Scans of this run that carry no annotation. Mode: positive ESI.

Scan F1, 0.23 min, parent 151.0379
82.017 <191>
86.995 <883>
87.096 <53>
88.015 <46>
88.993 <23>
90.947 <45>
91.058 <33>
96.988 <43>
99.006 <46>
100.027 <416>
101.029 <122>
102.024 <45>
105.005 <838>
105.044 <69>
106.006 <120>
106.070 <58>
110.011 <63>
115.000 <40>
118.037 <614>
119.016 <49>
119.036 <38>
122.023 <71>
123.015 <1000>
123.040 <58>
125.010 <94>
125.994 <69>
127.001 <49>
128.020 <310>
129.018 <38>
131.976 <46>
133.000 <43>
137.029 <35>
140.036 <54>
146.033 <243>
147.035 <61>
148.035 <40>

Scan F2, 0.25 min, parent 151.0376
82.016 <575>
83.017 <198>
86.994 <1000>
87.992 <122>
88.997 <127>
95.057 <83>
96.990 <60>
100.026 <870>
101.030 <110>
102.022 <172>
105.006 <703>
106.004 <317>
107.002 <140>
110.021 <55>
114.989 <188>
115.022 <80>
118.037 <960>
119.037 <75>
120.034 <75>
123.017 <720>
123.042 <88>
124.028 <55>
125.014 <75>
125.968 <90>
128.020 <230>
128.171 <68>
129.026 <80>
130.980 <85>
133.000 <110>
137.999 <105>
146.033 <215>

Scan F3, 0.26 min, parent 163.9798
85.028 <706>
86.033 <412>
102.095 <608>
103.099 <1000>
104.042 <373>
147.063 <549>

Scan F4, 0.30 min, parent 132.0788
86.073 <16>
87.057 <108>
87.080 <65>
88.080 <14>
90.057 <1000>
91.060 <24>
114.070 <34>
115.053 <11>
132.079 <854>

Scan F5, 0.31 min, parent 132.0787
86.073 <32>
87.058 <122>
87.081 <59>
90.057 <1000>
91.057 <30>
102.092 <15>
114.068 <89>
115.050 <21>
119.072 <18>
132.078 <889>

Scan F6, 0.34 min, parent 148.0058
84.047 <1000>
84.085 <242>
84.960 <48>
85.051 <38>
102.056 <98>
105.007 <60>
118.035 <38>
119.027 <43>
120.054 <20>
124.022 <21>
130.056 <101>
131.053 <70>
137.043 <27>
140.146 <29>
148.004 <58>

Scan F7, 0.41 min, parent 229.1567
85.029 <15>
96.083 <130>
97.088 <8>
98.061 <34>
114.058 <96>
114.093 <45>
116.070 <11>
124.081 <22>
125.081 <9>
126.099 <10>
132.105 <11>
142.088 <587>
143.091 <37>
170.086 <13>
174.985 <9>
229.157 <1000>

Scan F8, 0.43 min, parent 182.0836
77.041 <28>
86.100 <123>
91.057 <1000>
92.059 <36>
95.056 <130>
98.986 <148>
101.956 <54>
105.046 <181>
107.056 <72>
108.082 <35>
112.099 <67>
117.057 <33>
118.070 <48>
119.023 <41>
119.051 <212>
119.079 <87>
123.050 <245>
125.002 <78>
136.078 <288>
137.082 <30>
150.055 <41>
154.046 <45>
165.060 <214>
175.981 <59>

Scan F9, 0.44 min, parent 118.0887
77.045 <137>
93.074 <127>
100.115 <271>
100.991 <141>
105.006 <120>
105.046 <182>
118.089 <1000>

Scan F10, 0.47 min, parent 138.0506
79.024 <29>
82.043 <331>
91.059 <48>
92.025 <15>
92.065 <16>
94.042 <392>
95.045 <27>
105.045 <38>
109.053 <14>
110.037 <1000>
110.063 <18>
111.041 <76>
119.038 <846>
120.023 <76>
120.041 <87>
125.863 <15>
128.047 <27>
138.049 <247>

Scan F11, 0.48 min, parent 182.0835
77.040 <143>
91.057 <1000>
92.059 <100>
95.052 <685>
105.045 <178>
107.048 <30>
108.083 <98>
108.954 <100>
109.100 <67>
110.082 <48>
113.056 <59>
116.057 <63>
118.072 <69>
119.051 <902>
120.055 <41>
120.083 <50>
122.064 <107>
123.046 <389>
125.001 <54>
136.076 <648>
137.073 <93>
148.052 <56>
150.054 <165>
156.975 <78>
165.061 <213>

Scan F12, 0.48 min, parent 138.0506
79.026 <16>
82.043 <211>
83.025 <14>
83.042 <21>
91.057 <33>
92.026 <35>
94.043 <463>
95.038 <28>
98.985 <25>
105.049 <29>
110.009 <14>
110.037 <1000>
111.040 <40>
112.052 <35>
119.038 <690>
120.020 <56>
120.041 <34>
121.038 <15>
121.071 <17>
128.050 <36>
138.052 <183>

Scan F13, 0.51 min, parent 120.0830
77.034 <68>
80.051 <110>
84.885 <52>
91.056 <500>
92.028 <97>
95.050 <126>
102.048 <63>
103.056 <1000>
104.058 <34>
105.046 <144>
118.065 <60>
118.095 <81>
120.082 <977>

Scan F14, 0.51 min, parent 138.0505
79.025 <56>
82.041 <212>
83.026 <35>
92.027 <72>
94.042 <294>
95.048 <23>
103.034 <18>
105.047 <23>
110.037 <1000>
111.038 <50>
112.052 <40>
119.038 <808>
120.023 <17>
120.045 <28>
128.050 <66>
138.051 <160>

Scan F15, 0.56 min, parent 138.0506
79.025 <37>
82.042 <287>
92.026 <79>
93.011 <18>
94.042 <310>
95.043 <17>
103.056 <14>
110.037 <1000>
111.040 <42>
112.054 <18>
119.037 <659>
120.024 <25>
120.040 <55>
128.049 <31>
138.049 <181>

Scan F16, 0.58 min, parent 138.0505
82.043 <188>
92.027 <76>
93.010 <11>
94.042 <279>
103.055 <18>
110.037 <1000>
111.040 <32>
112.038 <15>
112.053 <18>
119.037 <551>
119.093 <12>
120.023 <15>
120.040 <45>
128.048 <28>
138.050 <192>

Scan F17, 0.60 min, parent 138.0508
79.024 <65>
82.042 <392>
83.026 <29>
92.028 <54>
94.043 <366>
95.026 <17>
95.048 <22>
110.037 <1000>
111.041 <35>
112.019 <13>
112.052 <39>
119.038 <665>
120.038 <86>
121.068 <15>
128.050 <62>
138.050 <191>

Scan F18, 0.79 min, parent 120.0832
77.040 <22>
79.054 <15>
81.037 <24>
91.058 <60>
92.026 <15>
93.068 <23>
95.049 <53>
103.057 <1000>
104.053 <21>
105.047 <303>
106.044 <17>
109.067 <13>
110.965 <16>
118.062 <15>
120.084 <768>

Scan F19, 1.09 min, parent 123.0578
78.024 <19>
78.037 <60>
79.050 <21>
80.052 <718>
96.048 <223>
97.053 <20>
105.070 <11>
106.027 <27>
123.058 <1000>

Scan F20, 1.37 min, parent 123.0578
78.036 <47>
80.052 <809>
81.057 <71>
95.063 <11>
96.046 <127>
97.054 <51>
106.032 <64>
121.038 <13>
123.057 <1000>

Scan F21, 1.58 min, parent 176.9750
74.979 <146>
84.961 <108>
86.995 <62>
90.951 <96>
91.058 <378>
104.064 <127>
105.073 <65>
109.975 <127>
115.055 <111>
115.982 <84>
121.042 <260>
128.951 <102>
130.067 <1000>
131.020 <111>
131.083 <111>
149.014 <37>
150.011 <84>
158.063 <152>
173.035 <96>

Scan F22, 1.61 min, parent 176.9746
79.000 <117>
79.055 <108>
85.015 <146>
91.057 <250>
99.005 <46>
102.953 <121>
103.953 <62>
108.962 <112>
121.032 <112>
123.017 <129>
125.023 <146>
128.940 <83>
130.068 <1000>
135.006 <171>
147.062 <46>
153.956 <96>
158.063 <729>
167.058 <154>
172.908 <54>

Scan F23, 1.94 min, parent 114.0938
77.041 <85>
79.056 <407>
96.082 <195>
105.046 <71>
114.094 <1000>

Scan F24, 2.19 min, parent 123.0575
78.036 <55>
79.040 <13>
79.052 <10>
80.052 <760>
81.056 <10>
96.048 <112>
96.073 <10>
103.054 <12>
105.045 <9>
106.030 <23>
123.057 <1000>

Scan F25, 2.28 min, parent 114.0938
77.043 <27>
79.058 <277>
81.062 <27>
86.098 <12>
90.951 <138>
96.083 <102>
97.069 <76>
108.960 <90>
114.094 <1000>

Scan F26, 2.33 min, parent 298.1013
75.028 <172>
110.060 <72>
115.090 <70>
119.039 <72>
120.084 <50>
136.064 <1000>
137.068 <259>
148.964 <78>
166.069 <67>
237.111 <78>
245.134 <67>
285.115 <104>

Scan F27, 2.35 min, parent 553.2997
84.046 <213>
84.084 <594>
86.063 <1000>
86.099 <375>
95.065 <77>
102.058 <148>
110.073 <165>
113.070 <93>
114.057 <96>
116.073 <271>
120.084 <142>
127.090 <600>
129.107 <417>
142.054 <130>
143.020 <91>
143.082 <288>
143.123 <141>
145.091 <82>
155.086 <93>
171.078 <253>
173.095 <408>
177.105 <99>
184.076 <80>
185.131 <104>
211.143 <104>
213.091 <79>
223.110 <96>
250.130 <87>
268.865 <88>
286.142 <621>
287.149 <91>
383.193 <271>
384.207 <116>
440.225 <79>
441.224 <110>
553.295 <297>

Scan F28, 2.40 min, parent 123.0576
78.034 <193>
80.052 <441>
96.044 <54>
106.034 <157>
123.057 <1000>

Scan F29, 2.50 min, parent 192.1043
80.051 <31>
80.947 <24>
83.087 <20>
105.049 <26>
105.077 <47>
106.067 <37>
107.075 <163>
108.084 <116>
116.967 <27>
121.091 <20>
131.089 <59>
132.087 <20>
134.061 <163>
139.063 <27>
149.088 <58>
150.096 <305>
174.091 <23>
175.098 <67>
181.075 <22>
192.105 <1000>

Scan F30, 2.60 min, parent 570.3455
77.028 <24>
84.049 <37>
84.083 <25>
86.100 <640>
93.072 <63>
96.057 <21>
98.059 <23>
98.988 <69>
99.081 <26>
104.110 <278>
105.112 <53>
120.082 <27>
125.002 <269>
136.049 <29>
143.012 <67>
155.126 <23>
163.114 <24>
183.989 <25>
184.077 <1000>
192.040 <29>
194.145 <30>
197.134 <25>
205.135 <22>
213.124 <27>
227.066 <24>
229.158 <22>
245.061 <25>
248.014 <25>
259.114 <25>
287.170 <26>
394.689 <26>
452.239 <36>
532.230 <25>
534.310 <24>
552.337 <126>
570.347 <237>

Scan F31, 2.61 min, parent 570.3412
79.056 <19>
84.084 <38>
86.098 <505>
87.046 <18>
93.076 <20>
103.050 <23>
104.110 <360>
105.044 <24>
105.072 <23>
110.078 <26>
125.001 <357>
129.062 <21>
143.119 <26>
147.080 <23>
152.093 <24>
155.086 <43>
156.126 <31>
163.079 <20>
166.104 <25>
173.099 <20>
184.076 <1000>
185.077 <51>
218.103 <20>
281.198 <21>
325.037 <18>
369.267 <20>
412.206 <35>
452.216 <18>
453.252 <48>
456.182 <23>
516.326 <26>
534.316 <20>
535.328 <44>
552.330 <29>
568.303 <21>
570.339 <181>

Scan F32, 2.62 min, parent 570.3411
79.055 <26>
86.099 <424>
88.100 <23>
91.052 <31>
98.987 <69>
104.110 <311>
105.116 <26>
106.116 <32>
117.080 <24>
120.083 <60>
125.001 <459>
126.008 <30>
129.073 <23>
132.056 <35>
136.075 <31>
143.013 <27>
143.039 <26>
160.092 <31>
184.026 <26>
184.075 <1000>
186.076 <28>
187.073 <45>
196.109 <34>
199.112 <26>
215.141 <24>
216.063 <26>
225.166 <31>
227.138 <26>
231.151 <26>
276.058 <26>
412.203 <24>
413.243 <32>
452.241 <46>
534.338 <67>
552.332 <24>
570.339 <110>

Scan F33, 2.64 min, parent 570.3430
84.046 <53>
84.086 <33>
86.100 <657>
87.098 <34>
95.089 <75>
98.985 <60>
104.060 <34>
104.111 <446>
105.054 <34>
105.072 <71>
107.053 <34>
110.078 <40>
115.060 <37>
122.086 <36>
125.004 <446>
125.067 <40>
131.087 <49>
135.027 <39>
136.077 <33>
145.067 <45>
145.100 <35>
149.101 <33>
158.099 <36>
163.018 <36>
184.076 <1000>
185.077 <49>
211.128 <33>
254.174 <32>
255.114 <43>
268.113 <48>
380.315 <36>
412.203 <45>
535.326 <36>
543.291 <33>
552.344 <46>
570.346 <149>

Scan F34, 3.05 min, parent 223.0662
79.058 <678>
83.054 <949>
90.049 <678>
107.054 <288>
107.085 <593>
113.966 <491>
121.068 <678>
149.027 <390>
150.977 <186>
151.029 <627>
153.003 <525>
154.068 <610>
155.019 <475>
160.083 <491>
167.043 <576>
169.038 <576>
180.991 <881>
191.001 <508>
207.032 <576>
209.013 <1000>
210.021 <780>
211.011 <356>
223.069 <627>

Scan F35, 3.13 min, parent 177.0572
91.056 <38>
93.035 <59>
108.952 <25>
111.047 <127>
120.052 <20>
121.035 <310>
122.045 <75>
149.027 <1000>
150.033 <44>
150.857 <16>
159.121 <16>
168.042 <26>

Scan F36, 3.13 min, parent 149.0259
84.049 <87>
93.036 <65>
109.081 <57>
111.048 <142>
112.045 <53>
114.050 <30>
121.036 <476>
123.090 <37>
149.026 <1000>

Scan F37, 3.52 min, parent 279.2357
74.940 <38>
79.057 <294>
81.072 <1000>
82.077 <45>
93.073 <57>
95.088 <543>
97.071 <67>
98.068 <50>
105.073 <262>
107.088 <49>
109.100 <49>
114.091 <39>
118.067 <45>
119.063 <43>
121.102 <59>
122.105 <46>
125.004 <59>
126.026 <49>
128.112 <52>
131.088 <50>
132.094 <52>
133.068 <41>
133.106 <73>
137.141 <67>
149.023 <62>
151.110 <43>
160.115 <50>
180.961 <59>
190.053 <41>
196.967 <48>
241.133 <48>
251.106 <48>
253.141 <41>
263.243 <42>
264.202 <38>
279.236 <102>

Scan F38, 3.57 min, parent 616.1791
86.098 <24>
89.064 <28>
125.002 <16>
184.076 <60>
467.114 <12>
468.104 <23>
469.114 <19>
470.118 <24>
471.127 <19>
482.122 <45>
483.125 <140>
484.134 <59>
485.145 <35>
495.146 <44>
496.151 <76>
497.145 <366>
498.150 <1000>
499.156 <345>
500.161 <78>
541.120 <16>
542.146 <11>
555.170 <56>
555.260 <12>
556.167 <14>
557.165 <787>
557.290 <14>
558.168 <281>
559.171 <50>
572.154 <10>
614.177 <35>
616.178 <611>

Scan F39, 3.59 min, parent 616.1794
86.098 <38>
104.110 <11>
121.068 <11>
125.000 <17>
125.958 <15>
129.106 <11>
175.062 <13>
184.077 <38>
233.194 <12>
320.258 <52>
454.096 <12>
467.095 <13>
468.105 <25>
469.118 <17>
471.126 <20>
482.117 <23>
483.129 <126>
484.128 <52>
485.139 <14>
495.149 <31>
496.159 <79>
497.145 <399>
498.150 <1000>
499.155 <340>
500.156 <47>
501.155 <11>
528.122 <15>
543.146 <14>
555.170 <67>
556.170 <25>
557.164 <812>
558.167 <311>
559.171 <48>
586.126 <13>
614.183 <65>
616.179 <755>

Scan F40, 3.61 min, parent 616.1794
86.098 <11>
89.063 <14>
97.105 <11>
129.105 <12>
184.079 <11>
233.194 <14>
317.217 <20>
319.218 <13>
320.255 <32>
468.103 <21>
469.109 <15>
470.116 <19>
471.129 <14>
481.123 <15>
482.119 <35>
483.128 <143>
484.138 <58>
485.139 <16>
495.147 <39>
496.152 <95>
497.145 <305>
498.152 <1000>
499.153 <278>
500.153 <48>
527.158 <11>
542.147 <18>
543.144 <11>
555.173 <59>
556.171 <20>
557.056 <12>
557.165 <776>
558.167 <219>
559.177 <51>
572.157 <13>
614.181 <55>
616.178 <692>

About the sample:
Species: Mus musculus
Acquired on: maXis
Run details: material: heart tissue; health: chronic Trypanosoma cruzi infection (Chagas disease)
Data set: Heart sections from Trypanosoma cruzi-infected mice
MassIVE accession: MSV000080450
